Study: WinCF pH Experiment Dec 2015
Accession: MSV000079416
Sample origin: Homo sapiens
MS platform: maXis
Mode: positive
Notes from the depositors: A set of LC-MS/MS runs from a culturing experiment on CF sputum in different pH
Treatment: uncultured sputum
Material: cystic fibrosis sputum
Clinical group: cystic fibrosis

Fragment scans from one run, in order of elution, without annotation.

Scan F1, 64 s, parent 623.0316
{147.0744; 17 | 155.0811; 16 | 196.1057; 16 | 225.1104; 16 | 254.1178; 16 | 270.9778; 16 | 299.0527; 18 | 303.0330; 18 | 455.9835; 19 | 508.9529; 16 | 540.0073; 55 | 558.0262; 27 | 581.8218; 19 | 623.0312; 100}

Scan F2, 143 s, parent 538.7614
{102.0567; 12 | 127.0868; 21 | 147.0767; 33 | 227.1041; 22 | 244.1289; 100 | 245.1287; 26 | 252.1300; 16 | 303.2786; 15 | 361.6930; 13 | 417.6995; 14 | 461.7429; 15 | 462.2642; 17 | 477.2494; 14 | 485.8600; 16}

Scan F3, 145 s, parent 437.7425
{127.0865; 100 | 128.0907; 8 | 155.0810; 94 | 156.0857; 10 | 195.1084; 17 | 244.1295; 23 | 252.1314; 8 | 283.1737; 8 | 312.1776; 15 | 360.7026; 14 | 361.2021; 9 | 380.2269; 26 | 381.2366; 7 | 409.2301; 7}

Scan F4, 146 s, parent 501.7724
{126.0571; 17 | 127.0869; 54 | 155.0805; 100 | 156.0853; 17 | 195.1046; 14 | 244.1279; 17 | 252.1339; 29 | 341.1795; 87 | 342.1848; 17 | 349.1833; 29 | 376.2092; 19 | 381.2147; 15 | 381.7109; 29 | 424.7310; 33}

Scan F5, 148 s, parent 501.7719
{127.0862; 92 | 155.0811; 100 | 244.1285; 24 | 252.1336; 40 | 254.1575; 17 | 277.1593; 17 | 341.1795; 76 | 342.1845; 24 | 376.2109; 14 | 381.2076; 17 | 381.7066; 18 | 411.2313; 15 | 424.7359; 24 | 429.2512; 19}

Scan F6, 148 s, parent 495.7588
{127.0870; 75 | 155.0797; 100 | 172.0994; 10 | 252.1344; 16 | 253.1456; 12 | 349.1871; 12 | 350.1797; 15 | 361.7007; 13 | 381.1848; 11 | 419.2189; 15 | 419.7209; 11 | 437.6737; 13 | 474.1962; 11 | 475.7082; 12}

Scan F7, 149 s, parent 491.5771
{155.0842; 47 | 197.1062; 34 | 214.1296; 63 | 226.1136; 69 | 257.1245; 45 | 269.1613; 30 | 275.1328; 35 | 297.1623; 100 | 301.1290; 33 | 337.1757; 30 | 345.6893; 32 | 354.2052; 40 | 412.1982; 31 | 451.2591; 31}

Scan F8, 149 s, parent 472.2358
{110.0700; 18 | 129.0671; 24 | 215.1371; 22 | 224.1152; 21 | 252.1056; 19 | 254.1610; 18 | 266.1216; 24 | 269.1532; 28 | 380.1595; 19 | 411.2432; 43 | 439.2399; 100 | 440.2364; 22 | 441.2529; 27 | 448.2084; 20}

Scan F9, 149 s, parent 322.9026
{110.0716; 100 | 111.0754; 22 | 115.0895; 17 | 136.0742; 56 | 155.0810; 21 | 166.0615; 14 | 167.0920; 24 | 182.0854; 21 | 194.0898; 18 | 197.1053; 17 | 224.1182; 20 | 225.0977; 21 | 232.9075; 14 | 275.1219; 16}

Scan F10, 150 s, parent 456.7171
{126.0557; 25 | 127.0853; 43 | 155.0814; 33 | 171.1134; 37 | 195.1075; 29 | 244.1293; 41 | 312.1781; 28 | 313.1795; 22 | 319.1760; 29 | 360.6985; 36 | 389.2181; 23 | 409.2347; 40 | 448.2115; 42 | 456.7155; 100}

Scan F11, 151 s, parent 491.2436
{195.1124; 63 | 197.1010; 65 | 214.1254; 29 | 226.1211; 27 | 275.1310; 29 | 289.1494; 40 | 297.1597; 69 | 337.6674; 32 | 345.6889; 100 | 380.1727; 32 | 412.1924; 31 | 439.2355; 29 | 468.2682; 30 | 479.2334; 51}

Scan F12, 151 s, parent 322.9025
{110.0718; 100 | 119.0484; 14 | 129.1011; 17 | 136.0751; 36 | 165.0547; 16 | 176.1179; 12 | 182.0796; 14 | 197.1007; 16 | 202.1110; 17 | 232.1245; 12 | 235.1153; 12 | 239.1160; 18 | 245.1291; 11 | 272.1176; 12}

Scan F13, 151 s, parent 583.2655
{127.0863; 11 | 139.0857; 11 | 155.0806; 25 | 227.1041; 14 | 244.1292; 100 | 245.1304; 28 | 342.6911; 14 | 358.1821; 11 | 381.1937; 14 | 448.7347; 11 | 497.6696; 14 | 508.2564; 13 | 529.2386; 13 | 566.2225; 12}

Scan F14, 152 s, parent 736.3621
{126.0594; 10 | 412.1881; 9 | 424.7494; 10 | 430.1911; 12 | 482.7538; 10 | 569.6964; 10 | 621.1555; 8 | 642.8841; 9 | 685.6649; 8 | 686.6855; 8 | 722.6290; 8 | 733.3373; 10 | 734.8373; 10 | 736.3630; 100}

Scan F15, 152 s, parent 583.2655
{147.0791; 30 | 155.0782; 22 | 244.1290; 100 | 245.1277; 16 | 245.1820; 16 | 269.1645; 15 | 380.1854; 34 | 444.2401; 15 | 478.1438; 17 | 508.2471; 31 | 509.2487; 17 | 525.2529; 15 | 527.8621; 15 | 529.2431; 15}

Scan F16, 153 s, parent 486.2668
{127.0863; 49 | 136.0617; 14 | 155.0812; 54 | 190.1250; 15 | 226.1322; 16 | 229.1521; 100 | 252.1311; 20 | 325.1830; 15 | 347.1731; 16 | 349.1866; 32 | 360.7072; 16 | 409.2262; 16 | 409.7267; 32 | 468.2069; 17}

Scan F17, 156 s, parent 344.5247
{110.0729; 13 | 116.0672; 16 | 127.0862; 100 | 128.0929; 12 | 129.1007; 41 | 155.0817; 29 | 186.1230; 12 | 195.1127; 18 | 235.1066; 13 | 244.1267; 21 | 245.1113; 60 | 254.1599; 16 | 283.1748; 33 | 306.1920; 13}

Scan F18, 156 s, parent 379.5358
{101.0722; 32 | 112.0868; 22 | 126.0534; 100 | 127.0948; 21 | 130.0498; 22 | 156.0771; 23 | 195.1109; 38 | 196.1188; 35 | 227.0977; 24 | 234.1309; 21 | 235.1183; 23 | 271.1490; 28 | 310.1805; 22 | 319.1885; 26}

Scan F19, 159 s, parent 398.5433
{98.0615; 42 | 115.0845; 28 | 126.0547; 48 | 127.0862; 73 | 129.1006; 23 | 155.0812; 100 | 167.1195; 22 | 195.1146; 42 | 252.1326; 29 | 253.1279; 25 | 349.1876; 50 | 355.1961; 21 | 366.1841; 23 | 374.6982; 26}

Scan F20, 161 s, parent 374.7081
{113.0723; 28 | 127.0872; 100 | 129.1010; 42 | 147.0735; 34 | 155.0799; 45 | 185.1017; 23 | 196.1391; 24 | 213.1229; 29 | 226.1107; 22 | 233.1300; 21 | 244.1242; 31 | 254.1595; 50 | 341.1806; 58 | 353.1937; 23}

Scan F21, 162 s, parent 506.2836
{126.0559; 48 | 127.0863; 34 | 155.0772; 42 | 195.1161; 36 | 244.1276; 49 | 245.1301; 29 | 312.1672; 30 | 341.1747; 28 | 360.7050; 33 | 361.2076; 39 | 409.2253; 100 | 409.7368; 44 | 457.7622; 35 | 506.2851; 46}

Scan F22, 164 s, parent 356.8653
{126.0566; 23 | 127.0861; 26 | 129.1016; 42 | 147.0740; 30 | 155.0806; 50 | 156.0821; 23 | 161.0984; 22 | 167.1170; 20 | 224.1428; 22 | 244.1289; 68 | 252.1336; 43 | 253.1317; 28 | 321.1912; 20 | 349.1877; 100}

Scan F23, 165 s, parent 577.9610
{54.9819; 14 | 127.0865; 64 | 155.0809; 100 | 156.0803; 33 | 226.1159; 16 | 244.1258; 24 | 252.1339; 16 | 258.1134; 13 | 380.1918; 15 | 487.2621; 23 | 527.2732; 14 | 529.3201; 17 | 556.7981; 14 | 575.3254; 15}

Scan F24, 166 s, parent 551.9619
{127.0855; 17 | 155.0809; 20 | 157.0957; 94 | 158.1003; 17 | 185.0923; 100 | 186.0954; 17 | 187.0974; 20 | 244.1306; 31 | 283.1735; 32 | 323.1624; 18 | 371.0688; 16 | 380.2205; 17 | 405.2212; 17 | 424.2294; 22}

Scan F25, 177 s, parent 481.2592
{127.0862; 83 | 129.1015; 8 | 147.0761; 10 | 155.0804; 100 | 199.1787; 12 | 227.1026; 9 | 227.1748; 8 | 244.1272; 18 | 252.1340; 20 | 311.1701; 20 | 312.1753; 10 | 312.6772; 10 | 339.1643; 34 | 380.2273; 26}

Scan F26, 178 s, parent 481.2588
{127.0863; 89 | 155.0810; 100 | 156.0843; 8 | 199.1790; 11 | 200.1850; 8 | 224.1008; 9 | 244.1289; 28 | 252.1345; 12 | 283.1734; 8 | 311.1704; 12 | 312.1767; 12 | 321.1505; 10 | 339.1648; 15 | 380.2289; 17}

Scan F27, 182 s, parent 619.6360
{155.0803; 26 | 157.0958; 50 | 204.0487; 26 | 226.1114; 24 | 244.1297; 100 | 287.1350; 28 | 332.2255; 25 | 387.1855; 36 | 423.0838; 29 | 439.1642; 28 | 443.3148; 27 | 458.1959; 25 | 501.7625; 28 | 572.7325; 27}

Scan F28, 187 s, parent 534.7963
{127.0864; 42 | 155.0801; 100 | 156.0845; 14 | 157.0972; 12 | 167.1136; 18 | 195.1133; 12 | 196.1206; 13 | 224.1362; 18 | 226.1526; 15 | 244.1292; 15 | 252.1297; 46 | 253.1265; 15 | 409.2297; 16 | 457.7557; 21}

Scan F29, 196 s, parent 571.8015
{126.0519; 19 | 127.0844; 33 | 129.1018; 20 | 155.0831; 16 | 197.1313; 15 | 204.0912; 25 | 244.1259; 17 | 245.1117; 100 | 312.9473; 15 | 323.1787; 15 | 363.1654; 24 | 399.4221; 17 | 529.2835; 16 | 571.7966; 58}

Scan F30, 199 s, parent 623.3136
{127.0862; 20 | 155.0813; 28 | 156.0846; 11 | 185.0903; 7 | 226.1205; 13 | 244.1282; 100 | 245.1297; 8 | 246.1333; 8 | 252.1315; 18 | 314.1546; 6 | 331.1611; 25 | 332.1649; 11 | 477.2733; 7 | 550.5579; 6}

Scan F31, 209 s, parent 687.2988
{127.0863; 28 | 133.0594; 28 | 136.0750; 54 | 155.0820; 47 | 157.0954; 25 | 244.1270; 31 | 249.1591; 68 | 277.1537; 100 | 279.0936; 42 | 342.1797; 25 | 354.1792; 25 | 371.7162; 26 | 411.1505; 54 | 435.1865; 29}

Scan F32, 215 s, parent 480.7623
{120.0809; 27 | 136.0756; 36 | 169.1325; 69 | 183.1512; 25 | 197.1265; 57 | 215.1370; 30 | 279.1322; 100 | 280.1381; 26 | 281.1460; 30 | 293.1728; 53 | 376.1857; 33 | 377.1882; 28 | 391.2330; 42 | 473.2343; 29}

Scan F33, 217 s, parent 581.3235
{148.0602; 14 | 229.1193; 10 | 245.0775; 11 | 258.1099; 12 | 276.1173; 11 | 279.1316; 100 | 280.1376; 17 | 309.6867; 14 | 310.1868; 19 | 340.1560; 11 | 358.2121; 14 | 363.1495; 14 | 406.7364; 12 | 407.2363; 12}

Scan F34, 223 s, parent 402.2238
{120.0781; 9 | 129.1019; 9 | 137.0814; 11 | 173.1276; 100 | 199.1785; 15 | 201.1201; 10 | 203.1040; 12 | 230.1548; 8 | 237.1345; 10 | 254.1575; 18 | 287.1515; 9 | 302.1658; 22 | 350.1670; 12 | 384.2068; 16}

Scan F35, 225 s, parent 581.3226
{166.0896; 11 | 215.1090; 12 | 227.1819; 11 | 279.1335; 100 | 280.1356; 24 | 281.2601; 14 | 309.6891; 13 | 310.1843; 12 | 331.6820; 11 | 358.2120; 18 | 358.7263; 11 | 406.7358; 13 | 447.2282; 13 | 544.3022; 13}

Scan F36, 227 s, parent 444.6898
{127.0498; 27 | 132.1021; 48 | 136.0753; 100 | 137.0791; 28 | 187.1452; 27 | 221.0909; 29 | 221.1343; 24 | 225.0485; 28 | 229.1557; 37 | 285.1541; 31 | 328.1243; 21 | 332.0767; 22 | 395.1620; 24 | 438.2339; 24}

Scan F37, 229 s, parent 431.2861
{110.0733; 22 | 115.0853; 18 | 116.0747; 17 | 119.0360; 14 | 129.1018; 20 | 144.0787; 15 | 159.1067; 18 | 173.1289; 100 | 188.0694; 14 | 201.1234; 35 | 227.1790; 14 | 231.1685; 33 | 259.0980; 16 | 349.1762; 18}

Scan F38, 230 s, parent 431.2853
{120.0822; 10 | 129.0996; 18 | 153.0941; 6 | 173.1269; 100 | 174.1302; 17 | 185.1636; 10 | 188.0694; 9 | 199.1768; 10 | 201.1204; 23 | 219.1052; 6 | 228.9953; 8 | 230.0614; 7 | 231.1669; 19 | 265.7834; 7}

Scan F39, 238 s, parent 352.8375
{110.0713; 100 | 115.0853; 19 | 120.0793; 94 | 129.1017; 30 | 136.0722; 34 | 207.0812; 18 | 217.1383; 18 | 219.1494; 23 | 225.1046; 22 | 260.1551; 19 | 262.8006; 18 | 297.1409; 19 | 300.2159; 21 | 310.1591; 22}

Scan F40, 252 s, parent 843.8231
{159.0941; 9 | 228.2378; 7 | 229.0855; 10 | 229.1519; 100 | 229.2016; 8 | 230.1584; 23 | 251.1223; 7 | 455.2217; 7 | 478.1393; 9 | 553.7483; 8 | 567.2552; 8 | 584.3152; 8 | 594.3065; 8 | 798.3331; 9}

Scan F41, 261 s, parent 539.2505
{102.0593; 7 | 110.0726; 10 | 120.0792; 33 | 129.1041; 14 | 157.1354; 7 | 166.0859; 8 | 173.1279; 18 | 187.1055; 7 | 201.1199; 8 | 231.1073; 9 | 249.1215; 24 | 263.1379; 100 | 264.1389; 20 | 325.1898; 8}

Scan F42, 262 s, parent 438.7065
{113.0735; 19 | 120.0790; 100 | 132.0798; 29 | 136.0753; 92 | 165.0522; 49 | 182.0808; 58 | 183.0854; 25 | 183.1135; 28 | 215.1347; 20 | 243.1350; 35 | 243.1567; 18 | 267.1022; 25 | 332.8415; 20 | 437.1954; 21}

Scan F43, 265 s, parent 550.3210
{118.0880; 40 | 120.0764; 21 | 129.1005; 33 | 132.0990; 23 | 136.0769; 26 | 166.0855; 37 | 187.1448; 24 | 229.1531; 100 | 230.1136; 22 | 230.1566; 28 | 247.1127; 22 | 272.1702; 24 | 434.2332; 23 | 436.7554; 21}

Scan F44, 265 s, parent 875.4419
{219.1348; 10 | 279.1324; 100 | 280.1322; 23 | 341.1802; 24 | 399.2475; 18 | 415.2330; 11 | 447.2201; 11 | 486.2370; 13 | 504.2396; 11 | 544.2191; 11 | 557.3091; 15 | 558.3045; 12 | 619.2992; 11 | 837.4271; 16}

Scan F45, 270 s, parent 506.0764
{112.0412; 16 | 120.0850; 21 | 129.1033; 21 | 155.0804; 20 | 157.0937; 29 | 171.1105; 20 | 185.0887; 22 | 187.1433; 100 | 195.1075; 15 | 199.1782; 22 | 215.1344; 20 | 227.1769; 22 | 278.1484; 17 | 440.7818; 20}

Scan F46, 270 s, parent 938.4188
{187.1082; 12 | 204.0912; 12 | 231.1705; 27 | 292.1113; 11 | 310.2075; 17 | 441.3038; 100 | 442.3115; 32 | 466.2261; 11 | 475.1405; 10 | 540.3859; 20 | 572.2424; 13 | 583.4288; 15 | 629.2524; 11 | 659.2981; 12}

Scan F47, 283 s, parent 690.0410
{102.0567; 15 | 173.1272; 17 | 187.1327; 14 | 201.1217; 23 | 215.1385; 100 | 230.1639; 17 | 259.1267; 16 | 343.6889; 15 | 350.2095; 17 | 350.2764; 15 | 385.1148; 15 | 412.2890; 15 | 449.7963; 18 | 454.8740; 16}

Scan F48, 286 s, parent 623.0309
{131.0719; 25 | 132.1014; 24 | 175.0852; 19 | 187.0674; 20 | 187.1428; 57 | 215.1364; 27 | 217.0854; 19 | 233.0936; 30 | 336.1901; 21 | 337.1056; 29 | 381.1887; 19 | 429.1897; 19 | 502.0962; 20 | 623.0324; 100}

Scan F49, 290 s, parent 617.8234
{133.0869; 86 | 159.0917; 73 | 171.1108; 100 | 216.1376; 75 | 235.1214; 87 | 235.8016; 99 | 309.1889; 84 | 348.6898; 77 | 371.2335; 78 | 381.6897; 84 | 394.2228; 78 | 461.2390; 87 | 461.9822; 81 | 466.7328; 80}

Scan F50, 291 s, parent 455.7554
{98.0622; 13 | 120.0824; 21 | 169.1361; 28 | 229.1559; 100 | 230.1558; 20 | 259.1051; 14 | 316.1593; 14 | 345.1501; 17 | 346.9029; 16 | 357.1332; 14 | 373.1490; 32 | 417.0660; 12 | 430.6779; 13 | 454.1804; 15}

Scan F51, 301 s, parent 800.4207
{161.1164; 9 | 177.1111; 17 | 184.0718; 18 | 229.1526; 100 | 230.1536; 9 | 373.1531; 10 | 458.2433; 15 | 467.3298; 11 | 486.2379; 11 | 487.2363; 10 | 488.3064; 14 | 508.1949; 9 | 683.3608; 11 | 704.3315; 10}

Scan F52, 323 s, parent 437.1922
{110.0738; 35 | 120.0806; 22 | 123.0424; 17 | 134.1140; 14 | 161.1341; 17 | 176.0704; 14 | 212.1030; 14 | 222.1199; 14 | 232.1224; 16 | 270.1635; 17 | 303.1147; 28 | 319.9917; 15 | 330.8644; 17 | 437.1920; 100}

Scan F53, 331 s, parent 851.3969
{158.0879; 15 | 169.1369; 14 | 187.1056; 13 | 207.0641; 14 | 217.0592; 13 | 245.1305; 17 | 268.1351; 14 | 303.1160; 16 | 332.2292; 13 | 437.1942; 100 | 438.1921; 40 | 676.6638; 13 | 678.2988; 14 | 808.0199; 19}

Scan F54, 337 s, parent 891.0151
{229.1532; 100 | 230.1512; 15 | 231.1573; 15 | 278.1782; 12 | 294.2557; 12 | 299.1728; 12 | 485.2685; 16 | 486.2807; 13 | 562.7241; 12 | 572.3090; 13 | 585.3339; 13 | 698.4080; 16 | 724.3293; 12 | 793.0344; 13}

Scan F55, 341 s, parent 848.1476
{135.0802; 10 | 185.1582; 10 | 186.0790; 11 | 229.1551; 21 | 247.1269; 16 | 330.1703; 12 | 344.1556; 10 | 415.2151; 15 | 423.7010; 11 | 432.2467; 10 | 437.1917; 100 | 438.1936; 19 | 474.2556; 13 | 671.9294; 10}

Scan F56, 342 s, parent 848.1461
{121.0899; 9 | 129.1063; 12 | 185.1258; 8 | 228.1328; 15 | 229.1526; 30 | 230.1538; 10 | 247.1288; 13 | 320.2513; 9 | 398.2906; 8 | 437.1924; 100 | 437.2607; 9 | 438.1986; 30 | 528.2778; 9 | 807.9993; 10}

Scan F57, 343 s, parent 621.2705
{101.0711; 37 | 120.0771; 66 | 136.0770; 100 | 200.2106; 36 | 283.1417; 71 | 299.1419; 56 | 300.1458; 59 | 311.1389; 79 | 327.1278; 55 | 361.2797; 48 | 378.2099; 36 | 540.0037; 93 | 541.0145; 37 | 612.3334; 36}

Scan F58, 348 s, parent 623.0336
{120.0815; 30 | 125.9954; 17 | 136.0826; 19 | 216.0909; 18 | 240.0977; 18 | 347.2363; 16 | 386.2122; 15 | 415.9666; 17 | 437.1917; 28 | 438.1900; 30 | 478.0077; 15 | 540.0004; 28 | 620.9329; 17 | 623.0280; 100}

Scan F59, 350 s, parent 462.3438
{119.0834; 9 | 121.0978; 7 | 159.0891; 7 | 184.0670; 7 | 241.1645; 7 | 252.2688; 11 | 264.2685; 25 | 264.3043; 8 | 265.1485; 7 | 265.2726; 10 | 282.2780; 100 | 283.2787; 38 | 324.2884; 11 | 377.1861; 6}

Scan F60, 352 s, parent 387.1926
{99.0489; 7 | 123.0842; 7 | 133.0679; 6 | 175.0138; 100 | 181.0246; 11 | 193.0430; 6 | 205.2030; 6 | 227.0437; 9 | 231.0756; 14 | 264.8992; 7 | 275.0666; 22 | 313.1143; 6 | 320.3282; 19 | 331.1284; 9}
